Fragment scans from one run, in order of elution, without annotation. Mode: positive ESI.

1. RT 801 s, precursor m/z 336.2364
231.1916 = 5
232.0726 = 8
258.1420 = 5
276.2653 = 6
290.1645 = 4
291.2126 = 46
300.1554 = 6
301.1501 = 5
308.2244 = 4
318.2097 = 100
319.2252 = 16

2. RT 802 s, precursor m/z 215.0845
105.1396 = 13
111.0501 = 12
129.0122 = 4
131.1660 = 7
155.1581 = 24
159.1613 = 13
167.9497 = 5
169.2214 = 10
179.1463 = 11
180.1780 = 5
181.2290 = 6
187.1969 = 29
197.1234 = 100
198.1442 = 9

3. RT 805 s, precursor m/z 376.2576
209.1320 = 2
237.0943 = 1
252.2184 = 1
255.1075 = 1
256.0983 = 3
288.2509 = 1
292.1967 = 1
293.2722 = 6
302.2673 = 2
303.2070 = 1
306.1840 = 3
316.1558 = 1
320.2164 = 1
323.1509 = 1
331.2308 = 1
340.3477 = 1
341.1463 = 2
348.2891 = 1
358.1921 = 16
359.1462 = 6
376.2582 = 100

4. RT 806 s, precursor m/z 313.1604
113.0535 = 4
193.0836 = 12
213.0902 = 24
253.2693 = 5
257.1053 = 100
271.1966 = 6
295.1603 = 19

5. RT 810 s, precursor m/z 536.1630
149.0441 = 50
167.0546 = 14
221.0830 = 11
223.0623 = 10
239.0935 = 6
281.0496 = 62
299.0602 = 100
326.9637 = 5
341.0157 = 8
344.9743 = 20
359.0265 = 15
415.0342 = 48

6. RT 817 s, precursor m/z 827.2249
207.9697 = 33
427.3657 = 13
459.4128 = 13
479.2013 = 15
491.3844 = 13
511.2657 = 13
529.4551 = 14
540.9908 = 15
559.1060 = 12
598.7889 = 12
605.7186 = 14
611.4489 = 17
619.8164 = 17
620.5581 = 19
637.5133 = 30
641.6031 = 57
642.7612 = 44
661.7373 = 20
675.7173 = 13
697.4434 = 12
723.3832 = 12
726.7737 = 24
728.8783 = 16
729.5623 = 21
731.7399 = 13
739.5530 = 48
740.6851 = 45
741.4719 = 17
747.7498 = 12
763.6434 = 13
767.4231 = 20
768.7697 = 12
783.3214 = 46
791.3962 = 18
809.3749 = 100
810.5776 = 21

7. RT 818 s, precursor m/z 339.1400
105.0933 = 11
217.1259 = 9
219.1772 = 12
243.1320 = 6
261.1399 = 10
279.3062 = 4
293.2061 = 5
311.2098 = 100
321.2306 = 56

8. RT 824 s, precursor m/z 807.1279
323.7107 = 7
343.1567 = 10
371.2485 = 28
373.2936 = 7
379.3643 = 8
387.2044 = 11
421.2727 = 8
423.4331 = 8
425.4343 = 9
435.4308 = 11
458.9551 = 20
481.1808 = 14
499.3638 = 9
522.2233 = 10
524.2160 = 7
549.4387 = 8
578.4628 = 7
605.3193 = 8
617.6827 = 8
622.7186 = 9
651.7656 = 9
663.2314 = 8
681.5118 = 9
687.4495 = 12
701.6812 = 18
719.5291 = 56
720.6202 = 63
721.9827 = 9
747.4795 = 19
748.5261 = 9
754.4821 = 9
771.5072 = 13
775.8036 = 8
788.5396 = 13
789.4938 = 100
790.5294 = 22

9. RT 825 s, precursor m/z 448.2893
309.2569 = 4
310.1949 = 7
326.1982 = 6
327.2104 = 4
328.1903 = 10
345.2812 = 10
364.2332 = 18
390.2325 = 100
391.1321 = 4
392.1537 = 8
412.2666 = 5
413.2630 = 8
430.2777 = 41
431.1851 = 15
432.1222 = 29

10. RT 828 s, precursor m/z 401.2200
157.0562 = 5
235.1864 = 4
247.1554 = 8
249.0944 = 5
257.1752 = 7
264.1158 = 9
265.0668 = 11
271.1635 = 5
273.2299 = 4
275.2520 = 16
279.1015 = 15
281.1136 = 10
289.1980 = 13
327.1447 = 4
344.1974 = 6
345.1447 = 24
355.3008 = 11
356.2890 = 6
357.2267 = 5
365.3841 = 28
369.1971 = 6
373.1824 = 4
382.3811 = 4
383.2763 = 100
384.2668 = 7

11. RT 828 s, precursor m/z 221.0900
95.1211 = 5
99.1006 = 4
105.0407 = 17
109.1010 = 10
117.1080 = 100
129.1348 = 8
134.9703 = 8
143.1016 = 100
147.1803 = 5
149.1686 = 65
151.0683 = 58
163.2100 = 13
165.1005 = 67
177.1982 = 25
177.9875 = 4
179.2125 = 18
193.0851 = 41
203.1893 = 81
204.1132 = 4

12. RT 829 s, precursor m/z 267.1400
105.0488 = 4
123.0620 = 4
143.1091 = 7
147.0291 = 29
161.0597 = 19
163.0547 = 25
209.0948 = 11
211.0547 = 40
225.0859 = 4
231.1603 = 27
237.1419 = 7
249.1583 = 100

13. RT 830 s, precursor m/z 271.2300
111.1231 = 4
197.2047 = 6
211.2383 = 11
215.1634 = 28
217.2635 = 11
225.1917 = 8
229.2761 = 5
235.2060 = 51
243.2880 = 6
253.2050 = 100
254.1464 = 8

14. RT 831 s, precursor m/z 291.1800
123.1361 = 4
141.1017 = 6
149.1410 = 4
151.1269 = 6
165.0834 = 6
169.0819 = 100
179.1340 = 6
231.1251 = 4
235.1147 = 27
245.2286 = 8
249.1898 = 20
273.2037 = 67
274.1313 = 5

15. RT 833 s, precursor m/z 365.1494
105.0381 = 5
221.2004 = 4
239.0486 = 10
243.1874 = 7
245.1267 = 23
259.2134 = 6
261.1422 = 9
269.2148 = 5
287.1634 = 7
291.2154 = 6
305.1802 = 7
307.2622 = 24
308.2940 = 5
309.2362 = 8
319.2044 = 9
321.2265 = 5
323.2735 = 6
329.3087 = 11
333.1295 = 24
337.2590 = 6
346.3070 = 7
347.2625 = 100
348.2151 = 10

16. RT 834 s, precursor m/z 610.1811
149.0440 = 16
167.0544 = 5
221.0829 = 25
239.0934 = 15
266.9974 = 5
281.0494 = 13
285.0079 = 27
299.0600 = 20
344.9748 = 4
355.0678 = 100
400.9826 = 11
415.0339 = 10
418.9928 = 7

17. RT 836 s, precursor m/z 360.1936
205.0997 = 14
207.1501 = 5
221.1044 = 8
222.1711 = 5
240.1516 = 6
241.1449 = 5
282.1646 = 4
300.1580 = 7
304.1483 = 9
314.2219 = 9
315.2355 = 7
324.1973 = 4
325.1561 = 59
327.2115 = 7
328.1818 = 6
332.3110 = 6
341.2508 = 10
342.2101 = 78
343.1853 = 100

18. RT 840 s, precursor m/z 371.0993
235.0939 = 5
251.1004 = 5
253.0859 = 9
315.1258 = 45
339.1410 = 13
353.0892 = 20
355.0874 = 100

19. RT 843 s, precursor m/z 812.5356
207.9298 = 81
454.3265 = 4
605.5913 = 86
627.5765 = 60
645.6365 = 9
714.6464 = 36
725.5610 = 100
795.4509 = 6

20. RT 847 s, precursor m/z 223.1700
105.0330 = 41
129.0691 = 4
139.0747 = 2
145.0640 = 9
205.0998 = 5
223.1680 = 100

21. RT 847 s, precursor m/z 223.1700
105.0138 = 100
129.0269 = 13
138.9978 = 5
145.1192 = 14
153.0847 = 4
177.1340 = 7
205.1300 = 36

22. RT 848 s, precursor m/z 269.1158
109.0668 = 16
123.0946 = 14
127.1596 = 16
149.1145 = 7
151.1397 = 8
191.1260 = 15
205.1921 = 7
209.1642 = 8
213.1437 = 5
223.2318 = 9
233.2389 = 58
251.1930 = 100
252.0776 = 5

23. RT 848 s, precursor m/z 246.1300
100.1073 = 4
121.1317 = 6
122.9493 = 4
148.1015 = 9
149.0821 = 9
150.1524 = 18
157.1335 = 5
162.1733 = 9
167.0567 = 7
168.0494 = 8
175.1669 = 7
176.1263 = 7
177.0333 = 8
180.1994 = 7
186.1490 = 13
190.1307 = 16
203.1186 = 6
204.0789 = 15
210.1363 = 9
211.2234 = 6
218.0184 = 16
227.2571 = 21
229.1087 = 100
229.7949 = 5
231.2744 = 4

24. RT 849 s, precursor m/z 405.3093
155.1221 = 4
169.1310 = 26
170.1219 = 100
271.2970 = 4
349.1343 = 32
369.2484 = 5
387.2883 = 26
388.2879 = 7
405.3036 = 19

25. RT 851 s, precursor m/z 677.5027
426.3794 = 5
473.5457 = 4
474.4950 = 19
531.4777 = 5
538.4932 = 100
556.5753 = 5
564.6205 = 5
565.4623 = 49
572.5681 = 19
630.5327 = 14
643.7020 = 22
645.6615 = 18
659.4167 = 4

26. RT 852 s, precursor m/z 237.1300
105.0329 = 100
105.0690 = 4
117.0692 = 27
219.1156 = 64

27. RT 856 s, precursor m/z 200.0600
139.1187 = 15
140.0464 = 16
158.1020 = 100
158.9922 = 4
182.1595 = 9
183.1366 = 4

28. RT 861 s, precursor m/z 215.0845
111.1208 = 4
127.1277 = 6
141.0581 = 13
145.1052 = 12
155.0273 = 41
157.1862 = 12
158.0410 = 11
159.0639 = 14
169.0843 = 25
171.1709 = 10
173.0768 = 29
179.1094 = 9
180.1548 = 6
183.0940 = 4
187.0594 = 16
196.1973 = 8
197.1664 = 100
198.1319 = 14
199.9772 = 8

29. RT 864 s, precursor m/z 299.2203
99.0745 = 40
105.0494 = 7
111.0369 = 19
128.9908 = 23
135.0249 = 29
169.0556 = 36
187.1107 = 25
215.1270 = 13
221.2043 = 9
243.1825 = 8
253.1630 = 5
257.2231 = 4
271.2589 = 100
281.2211 = 57

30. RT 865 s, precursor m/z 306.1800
136.1170 = 6
179.2071 = 6
180.2078 = 6
185.2068 = 7
192.1474 = 7
194.1759 = 6
204.2406 = 5
207.1602 = 7
210.1984 = 6
218.1569 = 5
221.0952 = 7
222.1653 = 26
223.0776 = 88
225.1176 = 6
229.1656 = 8
232.1996 = 19
234.2492 = 10
246.1725 = 6
247.2950 = 9
248.2487 = 12
249.1710 = 12
250.2498 = 6
260.2520 = 17
270.2759 = 10
287.2821 = 12
288.2233 = 100
289.3113 = 25
290.2733 = 7
291.2606 = 14
292.1426 = 23

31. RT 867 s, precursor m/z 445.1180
325.1777 = 12
341.0854 = 5
427.2750 = 21
429.1042 = 100

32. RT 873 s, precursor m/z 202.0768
115.0911 = 5
128.1483 = 8
140.1265 = 6
141.0874 = 52
142.0797 = 39
143.0988 = 5
159.0994 = 6
184.1309 = 100
185.1028 = 23

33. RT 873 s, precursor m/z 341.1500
104.9897 = 19
167.0182 = 8
205.0667 = 5
219.0692 = 32
221.0677 = 32
222.1580 = 4
223.1103 = 4
237.0703 = 100
245.0966 = 10
247.0900 = 10
263.0979 = 12
281.1729 = 7
285.1820 = 5
295.1337 = 12
305.1810 = 5
323.1672 = 85
324.1909 = 6

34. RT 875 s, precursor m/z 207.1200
91.0376 = 29
119.1239 = 4
129.0117 = 100
133.0305 = 4
151.0821 = 6
179.0867 = 7
189.1262 = 25

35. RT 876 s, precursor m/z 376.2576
209.2409 = 9
237.1530 = 7
256.1854 = 6
292.2159 = 19
293.2056 = 18
302.2147 = 15
313.1341 = 5
318.3474 = 5
330.2017 = 5
331.2586 = 6
340.3433 = 7
341.2020 = 14
358.2480 = 100
359.1866 = 53

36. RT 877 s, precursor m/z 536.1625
149.0440 = 50
167.0545 = 15
221.0829 = 9
223.0621 = 11
239.0932 = 7
281.0495 = 63
299.0600 = 100
326.9637 = 5
341.0158 = 9
344.9742 = 20
359.0263 = 16
415.0340 = 46

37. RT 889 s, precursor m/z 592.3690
185.1932 = 13
201.1230 = 8
358.2118 = 9
361.1897 = 9
372.3054 = 8
396.2449 = 8
403.2083 = 17
404.1897 = 31
405.9543 = 9
416.4009 = 14
459.3476 = 11
471.3022 = 11
472.1612 = 8
473.2132 = 8
480.2616 = 9
487.2066 = 9
502.2888 = 9
505.3739 = 9
506.3564 = 10
515.4755 = 15
516.3737 = 22
518.5317 = 16
519.2699 = 16
530.3933 = 19
532.6472 = 18
533.5234 = 21
534.4100 = 38
535.3261 = 12
548.5559 = 14
554.8964 = 20
556.4147 = 37
557.4332 = 20
560.2291 = 14
574.3448 = 100
575.4456 = 83
583.5259 = 24

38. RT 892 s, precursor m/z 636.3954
295.2876 = 7
331.3347 = 5
369.3088 = 4
371.3160 = 6
378.2471 = 5
395.3912 = 8
413.3924 = 8
429.3754 = 5
431.1844 = 4
446.4765 = 4
476.5301 = 8
506.3963 = 9
514.3392 = 12
520.5585 = 5
536.0459 = 5
549.3970 = 6
551.1232 = 9
560.4650 = 6
562.3918 = 6
565.5266 = 6
573.6305 = 7
574.5674 = 7
576.3741 = 21
577.7511 = 19
578.5295 = 14
579.2440 = 8
583.5841 = 4
593.3916 = 8
594.2764 = 6
600.5061 = 6
601.3001 = 8
602.6793 = 5
604.4351 = 12
618.4545 = 62
619.4821 = 100
627.9507 = 21

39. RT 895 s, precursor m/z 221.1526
81.0955 = 18
99.1358 = 10
117.0970 = 12
147.1026 = 27
165.1320 = 12
203.1898 = 100

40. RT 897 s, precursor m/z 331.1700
117.0564 = 13
133.0458 = 7
206.1493 = 5
207.2012 = 10
209.1471 = 14
210.1040 = 27
211.0962 = 50
252.3085 = 4
253.1866 = 12
264.8552 = 16
271.1988 = 5
275.2291 = 12
285.2684 = 6
295.1770 = 100
296.0590 = 4
303.2772 = 6
313.1823 = 85
314.2438 = 10

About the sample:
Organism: Homo sapiens
Acquired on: LTQ Orbitrap Velos
Study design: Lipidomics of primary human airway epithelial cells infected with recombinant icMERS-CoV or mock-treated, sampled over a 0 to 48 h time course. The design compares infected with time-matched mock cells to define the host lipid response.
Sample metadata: time: 48 h; material: primary human airway epithelial cells; method: lipidomics, positive mode, LC-MS/MS, LTQ Orbitrap Velos; extract: MPLEx chloroform/methanol, lipid phase; treatment: icMERS-CoV infection
Title: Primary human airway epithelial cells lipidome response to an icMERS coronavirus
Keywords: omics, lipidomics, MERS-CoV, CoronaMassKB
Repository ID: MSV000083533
